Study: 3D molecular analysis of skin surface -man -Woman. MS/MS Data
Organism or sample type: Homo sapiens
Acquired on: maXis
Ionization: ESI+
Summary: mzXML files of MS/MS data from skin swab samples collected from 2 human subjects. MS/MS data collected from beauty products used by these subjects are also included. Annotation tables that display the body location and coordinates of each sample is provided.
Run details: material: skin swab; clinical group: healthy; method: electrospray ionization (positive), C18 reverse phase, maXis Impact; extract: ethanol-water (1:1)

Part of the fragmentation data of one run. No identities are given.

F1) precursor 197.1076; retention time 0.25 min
strong (>30%): 92.0512 110.0087 113.0224 137.0661 138.0504 140.9930 148.0866 175.0416 179.0886 180.0808

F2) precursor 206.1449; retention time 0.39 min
strong (>30%): 113.8417 128.9873 131.0272 133.1085 144.1068 160.0967 161.0071 178.1290 188.1277 189.0870

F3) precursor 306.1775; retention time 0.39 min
strong (>30%): 114.0627 129.0641 132.0964 160.1302 175.0724 176.0738 218.0629 219.1326 229.1193 288.1554

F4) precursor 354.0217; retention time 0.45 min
strong (>30%): 142.1197 251.0130 351.2853 352.2883
medium (5-30%): 113.0216 138.1354 156.8875 160.1309 166.0923 218.1710

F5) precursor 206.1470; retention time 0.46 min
strong (>30%): 111.0436 129.1163 143.9875 147.0677 173.0083 177.8371 183.0796 188.1263 199.1797 204.1395

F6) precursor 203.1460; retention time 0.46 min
strong (>30%): 99.0785 114.0564 115.0341 127.0711 132.0996 156.0014 156.0362 158.1389 185.1183 203.1427

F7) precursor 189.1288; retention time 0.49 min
strong (>30%): 112.0272 142.0430 143.1155
medium (5-30%): 108.0380 125.9809 127.0756 132.0980 145.9547 169.0419 171.0271

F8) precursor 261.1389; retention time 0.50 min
strong (>30%): 243.1328
medium (5-30%): 77.1099 98.0609 142.9411 170.0915 171.0272 201.0801 201.9842 213.0784 219.0017

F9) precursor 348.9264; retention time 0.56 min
strong (>30%): 160.1297 164.9197 183.1200 218.1720 221.0889 257.9317 286.0336 289.9615 331.1004 347.1775

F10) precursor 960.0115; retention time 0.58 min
strong (>30%): 150.1097 292.1206 300.8211 475.2266 650.1205 658.3158 676.7540 750.7343 773.4512 776.5704

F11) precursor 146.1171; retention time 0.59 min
strong (>30%): 98.9695 106.0224 110.0121 127.1137 128.0736 129.1123 130.0020 130.0859 140.1307 141.1361

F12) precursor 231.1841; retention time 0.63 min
strong (>30%): 118.0842 141.0675 147.9716 151.0548 170.0162 183.1120 184.1069 212.9911 229.0839 229.1144

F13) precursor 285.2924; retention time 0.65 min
strong (>30%): 97.1016 103.9994 107.0845 173.0765 223.0880 241.9940 243.2325 247.2482 283.1129 283.1567

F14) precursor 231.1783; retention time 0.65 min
strong (>30%): 116.0224 116.9697 159.0788 163.0110 183.1141 188.1359 211.1055 229.0838 229.1146 229.1518

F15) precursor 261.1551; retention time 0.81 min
strong (>30%): 120.0787 128.1570 132.0988 157.0970 162.0798 174.9930 175.0773 183.1039 186.9234 199.1714

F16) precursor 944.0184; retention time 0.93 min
strong (>30%): 448.9368 492.2001 608.2342 689.2669 695.3685 755.9948 850.4048
medium (5-30%): 234.0023 439.8331 864.6303

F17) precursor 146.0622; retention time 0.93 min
strong (>30%): 106.0490 117.0837 120.1101 128.9648 129.1133 141.1361 144.0793
medium (5-30%): 99.0943 110.9765 125.9809

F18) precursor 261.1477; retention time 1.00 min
strong (>30%): 108.0980 122.0230 129.1072 132.1007 150.0585 174.9876 214.0846 221.0266 244.1263 259.1251

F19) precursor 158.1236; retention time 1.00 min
strong (>30%): 88.0620 97.9702 103.0557 113.0321 121.0620 128.9489 138.1002 141.9529 142.0905
medium (5-30%): 144.0615

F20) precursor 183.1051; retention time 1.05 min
strong (>30%): 95.0435 97.9702 141.9588 155.0705 159.9634 163.9319 180.9664 181.0587 181.0805

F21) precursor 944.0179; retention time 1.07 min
strong (>30%): 200.0994 205.0876 357.9130 400.1564 417.9949 540.7114 671.0925 753.7920 857.5823 907.3322

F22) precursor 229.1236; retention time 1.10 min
strong (>30%): 95.0495 109.1061 113.9610 118.0851 141.0867 151.0386 167.0660 183.1089 193.0792 227.0875

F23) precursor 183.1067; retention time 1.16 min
strong (>30%): 141.9567 181.0705
medium (5-30%): 79.9474 119.0798 129.1140 136.0754 153.1214 165.0116 165.0500 181.1539

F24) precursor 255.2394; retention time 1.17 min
strong (>30%): 119.0037 126.0345 134.9587 160.9088 215.0204 215.1985 219.0576 223.0521 224.2426 229.2140

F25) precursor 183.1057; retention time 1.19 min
strong (>30%): 93.0154 98.0983 118.9386 123.0474 142.0478 145.9308 156.1405 163.0186 177.8398 181.0749

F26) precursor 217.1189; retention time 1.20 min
strong (>30%): 99.0527 127.0375 155.0706 157.0870 173.0764

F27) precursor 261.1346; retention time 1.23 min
strong (>30%): 261.1329
medium (5-30%): 100.9912 130.0541 132.0133 132.1005 133.0971 134.9726 213.1596 244.1133 259.0707

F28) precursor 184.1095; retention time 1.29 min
strong (>30%): 124.9533 125.9817 141.9524 143.0102 170.0319 171.9081 182.0874 184.1072
medium (5-30%): 159.9686

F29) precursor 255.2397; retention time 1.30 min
strong (>30%): 125.1268 128.9828 143.1053 190.0928 193.0816 193.9953 195.0834 197.0719 219.1312 239.1476

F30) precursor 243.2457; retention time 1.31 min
strong (>30%): 99.0428 117.0923 137.0685 149.0959 179.9799 183.1014 199.1628 225.1196 240.2539
medium (5-30%): 159.8653
